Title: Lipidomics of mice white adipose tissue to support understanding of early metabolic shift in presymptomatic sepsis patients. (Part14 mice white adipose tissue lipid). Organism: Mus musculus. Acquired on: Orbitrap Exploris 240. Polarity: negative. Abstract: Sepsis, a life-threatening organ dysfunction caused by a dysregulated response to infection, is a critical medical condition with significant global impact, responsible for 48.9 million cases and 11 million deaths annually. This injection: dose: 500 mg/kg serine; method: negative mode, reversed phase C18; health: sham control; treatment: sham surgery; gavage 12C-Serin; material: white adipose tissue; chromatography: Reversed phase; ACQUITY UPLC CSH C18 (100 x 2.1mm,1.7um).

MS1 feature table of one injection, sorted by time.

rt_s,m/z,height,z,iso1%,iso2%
56,427.922,3.2e5,-,-,-
56,431.961,2.1e5,-,-,-
56,456.962,1.7e5,-,-,-
56,291.197,1.6e5,-,-,-
56,441.990,1.1e5,-,-,-
56,397.226,1.1e5,-,-,-
56,501.945,9.0e4,-,-,-
56,387.037,8.7e4,-,-,-
56,483.893,8.7e4,-,-,-
57,473.073,1.8e5,1,21,-
57,491.998,1.3e5,-,-,-
57,201.802,9.3e4,-,-,-
58,481.969,1.0e5,-,-,-
58,325.184,5.9e5,1,19,-
58,460.950,3.6e5,-,-,-
58,225.025,2.5e5,-,-,-
58,402.974,1.2e5,1,27,60
59,293.179,3.2e5,1,13,-
59,231.917,1.0e5,-,-,-
60,233.155,9.5e4,-,-,-
60,239.903,9.0e4,-,-,-
60,563.013,8.7e4,-,-,-
61,551.983,1.9e5,1,46,59
61,499.943,1.5e5,-,-,-
62,489.050,4.4e5,1,38,23
62,507.975,4.3e5,-,-,-
62,518.004,2.1e5,-,-,-
62,562.012,2.1e5,-,-,-
62,509.971,2.1e5,-,-,-
62,474.996,1.7e5,-,-,-
62,493.923,1.6e5,1,36,53
62,533.058,1.6e5,-,-,-
62,359.084,1.6e5,-,-,-
62,519.006,1.3e5,-,-,-
62,303.939,9.3e4,-,-,-
62,420.092,1.3e5,-,-,-
62,475.052,1.2e5,-,-,-
62,255.822,1.2e5,-,-,-
62,261.892,1.1e5,-,-,-
63,524.969,4.4e5,-,-,-
64,525.967,7.7e5,1,31,-
64,533.998,4.0e5,1,36,-
64,517.934,3.4e5,-,-,-
64,427.050,1.6e5,-,-,-
64,311.223,1.4e5,-,-,-
64,425.053,3.2e5,-,-,-
64,754.095,1.7e5,1,65,-
64,700.804,1.0e5,-,-,-
65,815.061,7.8e5,1,60,38
65,864.089,7.8e5,1,83,86
65,544.997,6.1e5,1,26,26
65,203.087,5.8e5,-,-,-
65,571.973,5.8e5,1,40,60
65,582.002,5.4e5,1,43,23
65,564.330,5.3e5,1,31,-
65,530.023,5.3e5,1,30,-
65,845.164,5.3e5,1,77,66
65,534.969,5.3e5,1,41,44
65,509.966,4.5e5,1,32,-
65,553.048,3.1e5,1,41,-
65,826.118,2.8e5,1,73,-
65,538.981,2.2e5,-,-,-
65,519.078,2.1e5,1,50,-
65,868.079,2.1e5,-,-,-
65,475.071,2.0e5,1,45,-
65,203.074,2.0e5,-,-,-
65,470.020,2.0e5,-,-,-
65,505.943,1.7e5,-,-,-
65,201.071,1.6e5,-,-,-
65,546.073,1.6e5,-,-,-
65,555.969,1.4e5,1,46,78
65,614.020,1.2e5,-,-,-
65,872.121,1.1e5,-,-,-
65,227.495,1.0e5,-,-,-
65,619.787,8.7e4,-,-,-
66,517.969,7.7e5,1,40,29
66,589.978,4.1e5,1,55,33
66,600.007,4.0e5,1,44,-
66,547.073,4.0e5,1,42,-
66,549.936,3.5e5,1,39,40
66,571.054,3.4e5,1,44,-
66,547.939,2.6e5,1,54,-
66,477.067,2.5e5,-,-,-
66,549.010,2.3e5,1,54,-
66,501.904,2.2e5,-,-,-
66,500.278,1.7e5,-,-,-
66,565.997,1.5e5,1,42,-
66,850.037,1.1e5,-,-,-
66,666.096,9.2e4,-,-,-
66,339.200,3.7e5,-,-,-
66,337.205,1.5e5,-,-,-
66,221.155,1.4e5,-,-,-
66,489.829,1.3e5,-,-,-
67,419.050,1.0e5,-,-,-
68,476.278,1.5e5,1,24,-
69,297.243,2.0e5,-,-,-
69,528.273,1.7e5,1,29,-
69,533.058,1.4e5,1,52,-
70,609.038,2.5e5,1,47,28
70,303.939,1.2e5,-,-,-
